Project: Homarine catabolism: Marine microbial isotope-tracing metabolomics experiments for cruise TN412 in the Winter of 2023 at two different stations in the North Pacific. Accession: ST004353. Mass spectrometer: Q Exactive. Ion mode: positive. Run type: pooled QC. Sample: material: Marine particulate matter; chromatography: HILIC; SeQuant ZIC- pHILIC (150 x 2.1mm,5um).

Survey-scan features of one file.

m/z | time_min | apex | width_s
114.113 | 5.29 | 3.3e4 | 6
217.089 | 5.30 | 3.5e4 | 50
284.295 | 5.32 | 9.3e4 | 158
96.045 | 5.32 | 9.1e4 | 11
142.086 | 5.32 | 6.3e4 | 122
112.421 | 5.32 | 5.8e4 | 16
386.042 | 5.33 | 1.2e5 | 21
112.051 | 5.33 | 6.3e4 | 7
147.113 | 5.35 | 9.4e4 | 18
158.081 | 5.35 | 3.4e4 | 36
198.080 | 5.38 | 1.1e5 | 19
115.050 | 5.41 | 3.6e4 | 7
170.081 | 5.41 | 3.6e4 | 13
72.045 | 5.43 | 3.2e4 | 9
88.076 | 5.44 | 3.3e5 | 7
91.055 | 5.44 | 2.3e5 | 178
251.991 | 5.44 | 1.7e5 | 260
384.403 | 5.44 | 3.8e4 | 8
329.280 | 5.44 | 3.6e4 | 74
112.025 | 5.44 | 3.5e4 | 175
492.324 | 5.46 | 4.0e4 | 79
362.023 | 5.46 | 3.9e4 | 19
292.014 | 5.49 | 1.4e5 | 205
252.025 | 5.49 | 4.0e4 | 17
365.207 | 5.55 | 3.9e4 | 78
401.248 | 5.55 | 3.6e4 | 12
105.045 | 5.58 | 3.7e4 | 10
152.047 | 5.58 | 3.3e4 | 34
88.076 | 5.59 | 3.0e5 | 7
67.055 | 5.59 | 7.4e4 | 89
126.092 | 5.59 | 4.2e4 | 73
112.051 | 5.61 | 5.9e4 | 10
215.088 | 5.61 | 3.2e4 | 30
234.185 | 5.67 | 5.5e4 | 106
336.326 | 5.69 | 7.8e4 | 110
112.175 | 5.69 | 5.1e4 | 12
343.296 | 5.69 | 4.3e4 | 47
105.045 | 5.70 | 3.5e4 | 6
114.067 | 5.72 | 3.5e5 | 5
99.067 | 5.72 | 3.5e5 | 5
149.082 | 5.72 | 3.4e5 | 3
167.093 | 5.72 | 3.4e5 | 3
139.098 | 5.72 | 3.4e5 | 3
163.098 | 5.72 | 3.3e5 | 3
128.082 | 5.72 | 3.3e5 | 5
103.087 | 5.72 | 3.1e5 | 4
111.092 | 5.72 | 3.0e5 | 4
164.093 | 5.72 | 3.0e5 | 3
125.071 | 5.72 | 2.9e5 | 5
166.098 | 5.72 | 2.9e5 | 4
152.082 | 5.72 | 2.9e5 | 3
126.103 | 5.72 | 2.8e5 | 4
127.087 | 5.72 | 2.7e5 | 4
75.056 | 5.72 | 2.7e5 | 5
138.066 | 5.72 | 2.6e5 | 4
165.114 | 5.72 | 2.5e5 | 4
150.103 | 5.72 | 2.0e5 | 6
108.056 | 5.72 | 2.0e5 | 3
100.051 | 5.72 | 1.9e5 | 4
111.056 | 5.72 | 1.9e5 | 5
87.056 | 5.72 | 1.9e5 | 5
138.103 | 5.72 | 1.8e5 | 6
109.076 | 5.72 | 1.7e5 | 4
143.082 | 5.72 | 1.6e5 | 4
144.077 | 5.72 | 1.6e5 | 5
148.087 | 5.72 | 1.6e5 | 5
99.092 | 5.72 | 1.5e5 | 4
192.124 | 5.72 | 1.5e5 | 4
202.109 | 5.72 | 1.5e5 | 6
129.066 | 5.72 | 1.5e5 | 4
195.124 | 5.72 | 1.5e5 | 4
100.040 | 5.72 | 1.4e5 | 4
153.077 | 5.72 | 1.4e5 | 4
81.045 | 5.72 | 1.4e5 | 67
195.088 | 5.72 | 1.3e5 | 5
233.114 | 5.72 | 1.1e5 | 4
135.067 | 5.72 | 1.1e5 | 5
139.087 | 5.72 | 1.1e5 | 6
123.056 | 5.72 | 9.2e4 | 5
102.034 | 5.72 | 8.9e4 | 5
157.097 | 5.72 | 8.2e4 | 4
236.114 | 5.72 | 8.0e4 | 4
96.056 | 5.72 | 7.8e4 | 4
72.045 | 5.72 | 7.5e4 | 3
121.076 | 5.72 | 7.5e4 | 4
69.045 | 5.72 | 7.2e4 | 7
141.102 | 5.72 | 7.1e4 | 5
111.067 | 5.72 | 6.4e4 | 6
130.061 | 5.72 | 5.3e4 | 5
219.134 | 5.72 | 4.8e4 | 20
88.051 | 5.72 | 4.3e4 | 7
206.140 | 5.72 | 4.3e4 | 6
187.098 | 5.72 | 4.2e4 | 6
279.159 | 5.72 | 3.7e4 | 34
68.050 | 5.72 | 3.5e4 | 6
74.061 | 5.73 | 2.3e5 | 208
335.978 | 5.73 | 3.9e4 | 101
171.138 | 5.73 | 3.6e4 | 13
153.139 | 5.73 | 3.3e4 | 22
319.896 | 5.75 | 6.7e4 | 10
